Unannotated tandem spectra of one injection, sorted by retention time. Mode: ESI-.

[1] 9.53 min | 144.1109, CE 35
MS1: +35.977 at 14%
VERY STRONG: 58.0749 / 61.9880 / 70.9248 / 116.0940
STRONG: 60.0167

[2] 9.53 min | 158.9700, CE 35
VERY STRONG: 59.0135
MEDIUM: 61.0176

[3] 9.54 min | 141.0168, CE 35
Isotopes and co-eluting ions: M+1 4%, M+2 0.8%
VERY STRONG: 59.0135

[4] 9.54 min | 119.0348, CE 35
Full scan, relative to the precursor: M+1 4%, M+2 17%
VERY STRONG: 59.0135

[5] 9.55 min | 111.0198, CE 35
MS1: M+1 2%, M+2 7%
VERY STRONG: 51.9526 / 66.0121 / 85.9978 / 111.0195
STRONG: 79.9223

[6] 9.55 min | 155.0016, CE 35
VERY STRONG: 59.0135

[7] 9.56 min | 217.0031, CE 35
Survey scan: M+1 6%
VERY STRONG: 59.0135
STRONG: 174.9921
MEDIUM: 50.9533 / 53.9964

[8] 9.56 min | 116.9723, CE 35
VERY STRONG: 59.0134 / 62.6980
STRONG: 60.1455 / 81.5532 / 104.4891

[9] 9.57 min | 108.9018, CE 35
VERY STRONG: 51.4518 / 51.6244 / 58.4607 / 76.2731 / 83.5575

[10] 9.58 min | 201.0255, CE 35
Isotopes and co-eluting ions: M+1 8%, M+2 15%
VERY STRONG: 59.0135
MEDIUM: 51.0539 / 75.8889 / 78.9564 / 89.1030 / 179.9666 / 198.7878

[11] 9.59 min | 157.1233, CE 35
VERY STRONG: 59.0135

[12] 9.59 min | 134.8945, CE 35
VERY STRONG: 59.0133 / 99.9252 / 134.8941
STRONG: 76.0756

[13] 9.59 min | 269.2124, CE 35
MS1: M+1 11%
VERY STRONG: 54.9189 / 150.0088 / 269.2120
STRONG: 59.0180 / 135.0790 / 227.0592

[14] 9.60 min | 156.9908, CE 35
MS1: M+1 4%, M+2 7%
VERY STRONG: 59.0135

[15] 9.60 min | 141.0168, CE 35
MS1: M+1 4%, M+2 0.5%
VERY STRONG: 59.0135

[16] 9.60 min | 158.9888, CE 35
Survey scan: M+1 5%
VERY STRONG: 59.0135
WEAK: 61.0176

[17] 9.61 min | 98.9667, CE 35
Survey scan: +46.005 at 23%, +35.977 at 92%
VERY STRONG: 59.0134 / 60.9927
STRONG: 73.9703 / 90.1023

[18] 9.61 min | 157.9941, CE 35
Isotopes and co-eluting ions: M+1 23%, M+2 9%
VERY STRONG: 59.0135
STRONG: 60.0169

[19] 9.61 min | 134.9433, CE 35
VERY STRONG: 54.0500 / 59.0133 / 75.9845 / 91.0831 / 94.9840 / 99.9250 / 102.0815 / 109.9604

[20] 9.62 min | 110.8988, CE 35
VERY STRONG: 59.1978 / 93.0284 / 103.1177

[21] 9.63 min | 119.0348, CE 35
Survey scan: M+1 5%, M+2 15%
VERY STRONG: 59.0135

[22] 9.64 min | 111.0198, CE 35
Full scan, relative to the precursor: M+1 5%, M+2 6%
VERY STRONG: 111.0195
STRONG: 63.5476 / 66.5317 / 70.6459 / 71.0014 / 75.6238 / 92.1464 / 95.2455 / 96.0546

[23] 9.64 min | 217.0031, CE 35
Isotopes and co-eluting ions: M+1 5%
VERY STRONG: 59.0135
STRONG: 174.9918
MEDIUM: 54.4555 / 55.8295 / 67.1161 / 76.6089 / 76.6448 / 79.5085 / 82.0474 / 86.2644 / 86.3533 / 88.8594 / 126.5210 / 136.4804

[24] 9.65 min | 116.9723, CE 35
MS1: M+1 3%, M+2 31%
VERY STRONG: 59.0135 / 73.0290 / 99.9252
STRONG: 60.0011 / 73.9013 / 91.0341

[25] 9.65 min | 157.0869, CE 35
VERY STRONG: 59.0135

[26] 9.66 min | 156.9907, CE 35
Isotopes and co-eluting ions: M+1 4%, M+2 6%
VERY STRONG: 59.0135

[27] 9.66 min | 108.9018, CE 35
VERY STRONG: 50.8798 / 62.8505 / 62.9106 / 80.4312 / 91.5941

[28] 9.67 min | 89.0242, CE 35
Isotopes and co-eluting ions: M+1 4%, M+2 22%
VERY STRONG: 51.2986 / 52.2033 / 54.1634 / 54.6505 / 57.1996 / 59.6396 / 60.0186 / 67.3943 / 89.0238
STRONG: 56.0483

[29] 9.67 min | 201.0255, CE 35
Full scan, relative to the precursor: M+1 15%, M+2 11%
VERY STRONG: 59.0135
MEDIUM: 62.9048 / 92.0456 / 180.1867

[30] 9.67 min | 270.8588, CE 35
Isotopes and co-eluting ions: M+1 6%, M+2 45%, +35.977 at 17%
VERY STRONG: 59.0134 / 63.9710 / 103.0751 / 148.8096

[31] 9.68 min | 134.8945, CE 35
VERY STRONG: 59.0134 / 134.8941
STRONG: 99.9254

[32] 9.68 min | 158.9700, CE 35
VERY STRONG: 59.0135
MEDIUM: 61.0176

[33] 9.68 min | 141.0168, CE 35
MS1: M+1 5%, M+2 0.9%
VERY STRONG: 59.0135

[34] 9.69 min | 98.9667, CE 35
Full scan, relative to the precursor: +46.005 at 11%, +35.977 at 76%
VERY STRONG: 60.9927
STRONG: 59.0134
MEDIUM: 57.0622 / 60.0093

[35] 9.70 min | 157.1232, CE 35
VERY STRONG: 59.0135

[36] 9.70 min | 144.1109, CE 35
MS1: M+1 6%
VERY STRONG: 61.9879
STRONG: 54.0697 / 60.0169 / 89.0209 / 89.9548 / 116.1488

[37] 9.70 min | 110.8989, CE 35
VERY STRONG: 55.5146 / 59.1757 / 99.4884

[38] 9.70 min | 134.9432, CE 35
VERY STRONG: 59.0134 / 72.0356 / 99.9253 / 128.9687
STRONG: 57.0460 / 83.8904 / 91.0053 / 92.0249

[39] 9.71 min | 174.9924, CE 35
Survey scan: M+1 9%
VERY STRONG: 59.0134
STRONG: 69.1118 / 76.0234 / 85.9004 / 100.2513
MEDIUM: 73.7377

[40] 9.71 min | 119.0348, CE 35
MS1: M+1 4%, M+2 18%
VERY STRONG: 59.0135

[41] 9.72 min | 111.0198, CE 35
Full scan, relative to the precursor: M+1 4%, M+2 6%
VERY STRONG: 57.7008 / 69.2574 / 76.3367 / 111.0194
STRONG: 51.0584 / 51.6779 / 51.8929 / 62.1441 / 64.3509 / 73.0825 / 77.1577 / 78.2600 / 90.3202 / 102.5572

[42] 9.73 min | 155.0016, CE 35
VERY STRONG: 59.0135

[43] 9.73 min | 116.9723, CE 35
VERY STRONG: 59.0133
STRONG: 50.6972 / 70.9238 / 71.3135 / 80.2091 / 82.6681 / 99.9255 / 100.2489

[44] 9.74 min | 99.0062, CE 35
VERY STRONG: 59.0134 / 60.9926
STRONG: 55.9083 / 60.9018 / 62.0046

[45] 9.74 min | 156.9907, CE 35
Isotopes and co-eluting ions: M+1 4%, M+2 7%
VERY STRONG: 59.0135

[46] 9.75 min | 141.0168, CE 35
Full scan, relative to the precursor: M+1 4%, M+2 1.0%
VERY STRONG: 59.0135

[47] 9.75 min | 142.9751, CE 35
VERY STRONG: 59.0135
WEAK: 80.9162

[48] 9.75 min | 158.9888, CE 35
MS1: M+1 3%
VERY STRONG: 59.0135
MEDIUM: 61.0176

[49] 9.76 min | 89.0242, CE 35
VERY STRONG: 89.0240
STRONG: 56.3824 / 58.0670 / 64.1378 / 78.3574

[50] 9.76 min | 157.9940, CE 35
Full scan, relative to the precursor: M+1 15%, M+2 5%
VERY STRONG: 59.0135
STRONG: 60.0168

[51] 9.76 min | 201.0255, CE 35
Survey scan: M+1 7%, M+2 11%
VERY STRONG: 59.0135
MEDIUM: 64.9232 / 68.9281 / 118.8856 / 144.9539 / 163.0291 / 165.1440 / 182.8624 / 187.8298

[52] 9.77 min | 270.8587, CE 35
VERY STRONG: 59.0134 / 76.0157 / 150.0003 / 150.0062 / 153.8280
STRONG: 59.8947 / 163.1879 / 222.9292 / 238.7815

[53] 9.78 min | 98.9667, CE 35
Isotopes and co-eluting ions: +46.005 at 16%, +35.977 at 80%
VERY STRONG: 60.9927
STRONG: 50.9789 / 59.0134 / 59.0846 / 70.9648 / 88.0822

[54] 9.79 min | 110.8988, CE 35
VERY STRONG: 50.6494 / 52.7984 / 56.2066 / 56.2177 / 66.5623 / 78.2268 / 91.6988 / 96.3098 / 103.4321

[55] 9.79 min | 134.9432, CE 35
VERY STRONG: 59.0134
STRONG: 74.0010

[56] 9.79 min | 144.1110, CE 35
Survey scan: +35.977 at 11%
VERY STRONG: 57.5826 / 59.0134 / 61.9879 / 102.9792 / 110.2035
STRONG: 87.5297 / 88.6781 / 129.5939 / 135.3906

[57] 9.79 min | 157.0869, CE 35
VERY STRONG: 59.0135

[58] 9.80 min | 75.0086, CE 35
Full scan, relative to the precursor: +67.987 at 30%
VERY STRONG: 63.5927 / 70.4250 / 75.0084
STRONG: 59.0156

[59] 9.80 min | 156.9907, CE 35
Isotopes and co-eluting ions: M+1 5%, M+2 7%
VERY STRONG: 59.0135

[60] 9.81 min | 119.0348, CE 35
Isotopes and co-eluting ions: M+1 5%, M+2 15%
VERY STRONG: 59.0135

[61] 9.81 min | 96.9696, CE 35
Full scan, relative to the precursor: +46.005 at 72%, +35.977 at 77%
VERY STRONG: 60.9928 / 78.9587
MEDIUM: 57.0611 / 96.9690

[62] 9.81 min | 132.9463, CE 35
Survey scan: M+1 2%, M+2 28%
VERY STRONG: 59.0136
STRONG: 71.0134 / 115.0033
MEDIUM: 98.9015

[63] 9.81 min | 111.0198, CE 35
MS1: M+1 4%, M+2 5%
VERY STRONG: 111.0194
STRONG: 50.1061 / 50.3877 / 51.4094 / 53.7466 / 63.6573 / 71.0332 / 71.1174 / 71.9982 / 91.3168 / 108.8304

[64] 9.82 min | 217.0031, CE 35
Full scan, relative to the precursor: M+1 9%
VERY STRONG: 59.0135
MEDIUM: 174.9921 / 196.1507 / 210.8987

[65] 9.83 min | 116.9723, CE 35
VERY STRONG: 59.0133
STRONG: 62.6425 / 67.6865 / 73.8118 / 81.8188 / 86.2156 / 92.3284 / 99.9251 / 105.5957

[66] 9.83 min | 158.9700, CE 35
VERY STRONG: 59.0135
MEDIUM: 61.0176

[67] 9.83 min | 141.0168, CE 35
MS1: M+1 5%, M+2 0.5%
VERY STRONG: 59.0135

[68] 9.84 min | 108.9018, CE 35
VERY STRONG: 60.5924 / 64.3478 / 65.8738 / 72.2391 / 75.4412 / 77.0689 / 84.7548 / 99.7514 / 100.8464

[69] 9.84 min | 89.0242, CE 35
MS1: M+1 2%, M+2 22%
VERY STRONG: 72.0704 / 89.0240
STRONG: 58.9814 / 75.9975

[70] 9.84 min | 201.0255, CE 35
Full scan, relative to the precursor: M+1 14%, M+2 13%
VERY STRONG: 59.0135
MEDIUM: 51.0199 / 88.0093 / 107.9967 / 136.8627

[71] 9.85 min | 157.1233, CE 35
VERY STRONG: 59.0135

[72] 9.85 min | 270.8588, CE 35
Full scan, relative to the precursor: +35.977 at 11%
VERY STRONG: 53.2661 / 61.8228 / 72.9689 / 84.8322 / 92.9963 / 110.4470 / 111.3664 / 126.3856 / 148.3760 / 155.6922

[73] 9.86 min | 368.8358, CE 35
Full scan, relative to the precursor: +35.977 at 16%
VERY STRONG: 50.1549 / 50.3212 / 50.6668 / 58.2986 / 61.9406 / 68.2283 / 72.7526 / 82.6419 / 92.3008 / 116.7823 / 132.9459

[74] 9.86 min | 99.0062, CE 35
VERY STRONG: 60.9928
STRONG: 57.8888 / 59.0134
MEDIUM: 53.0322 / 57.8995 / 57.9261 / 94.9960

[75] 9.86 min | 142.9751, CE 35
VERY STRONG: 59.0135
WEAK: 80.9163

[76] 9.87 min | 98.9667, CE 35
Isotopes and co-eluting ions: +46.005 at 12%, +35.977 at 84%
VERY STRONG: 59.0134 / 60.9926
STRONG: 50.3322 / 50.5178 / 51.7298 / 56.8627 / 72.3368 / 73.2522 / 96.8601

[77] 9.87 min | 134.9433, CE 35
VERY STRONG: 59.0133 / 76.9464 / 127.0232

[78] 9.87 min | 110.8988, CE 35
VERY STRONG: 57.3704 / 57.8398 / 70.9600 / 72.1630 / 72.7565 / 78.6697 / 82.1969 / 91.8120

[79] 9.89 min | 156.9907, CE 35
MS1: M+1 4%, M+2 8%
VERY STRONG: 59.0135

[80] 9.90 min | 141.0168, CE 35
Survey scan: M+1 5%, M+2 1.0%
VERY STRONG: 59.0135

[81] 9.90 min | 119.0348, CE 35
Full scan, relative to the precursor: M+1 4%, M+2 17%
VERY STRONG: 59.0135

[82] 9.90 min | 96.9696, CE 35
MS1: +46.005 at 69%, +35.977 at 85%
VERY STRONG: 60.9928 / 78.9587
MEDIUM: 70.0604

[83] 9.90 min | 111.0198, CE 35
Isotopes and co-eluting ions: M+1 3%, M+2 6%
VERY STRONG: 111.0192
STRONG: 53.2447 / 56.3736 / 84.6824 / 104.2435

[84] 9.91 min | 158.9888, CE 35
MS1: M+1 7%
VERY STRONG: 59.0135
MEDIUM: 61.0175

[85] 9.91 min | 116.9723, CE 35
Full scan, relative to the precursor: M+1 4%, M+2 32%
VERY STRONG: 59.0133 / 99.9252
STRONG: 80.0181 / 98.8950 / 114.1417

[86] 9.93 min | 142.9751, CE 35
VERY STRONG: 59.0135

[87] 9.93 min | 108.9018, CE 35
VERY STRONG: 63.2171 / 65.5643 / 66.8289 / 75.5867 / 81.4907

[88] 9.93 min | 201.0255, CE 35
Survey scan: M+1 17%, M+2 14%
VERY STRONG: 59.0135
MEDIUM: 52.2159 / 53.2538 / 54.6415 / 55.7705 / 65.1079 / 72.8729 / 91.7832 / 93.2697 / 98.9969 / 104.3423 / 134.2172 / 166.5054 / 187.4238

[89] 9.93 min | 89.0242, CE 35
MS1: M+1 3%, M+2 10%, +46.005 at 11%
VERY STRONG: 68.2604 / 89.0241
STRONG: 66.1236 / 72.1213 / 78.8248 / 85.5494

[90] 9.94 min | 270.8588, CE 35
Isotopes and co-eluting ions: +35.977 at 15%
VERY STRONG: 59.0134 / 109.8497 / 167.9550 / 215.0054
STRONG: 70.0479

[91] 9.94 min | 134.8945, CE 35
VERY STRONG: 59.0133 / 134.8941
STRONG: 107.0358

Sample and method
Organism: Vibrio cholerae
Acquired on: Thermo Fusion Orbitrap
Study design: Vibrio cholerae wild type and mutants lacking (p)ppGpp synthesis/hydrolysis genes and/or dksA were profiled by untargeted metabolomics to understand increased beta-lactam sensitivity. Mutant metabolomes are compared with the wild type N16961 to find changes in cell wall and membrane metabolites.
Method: hilic neg
Material: bacterial cells
Strain: N16961 background
Sample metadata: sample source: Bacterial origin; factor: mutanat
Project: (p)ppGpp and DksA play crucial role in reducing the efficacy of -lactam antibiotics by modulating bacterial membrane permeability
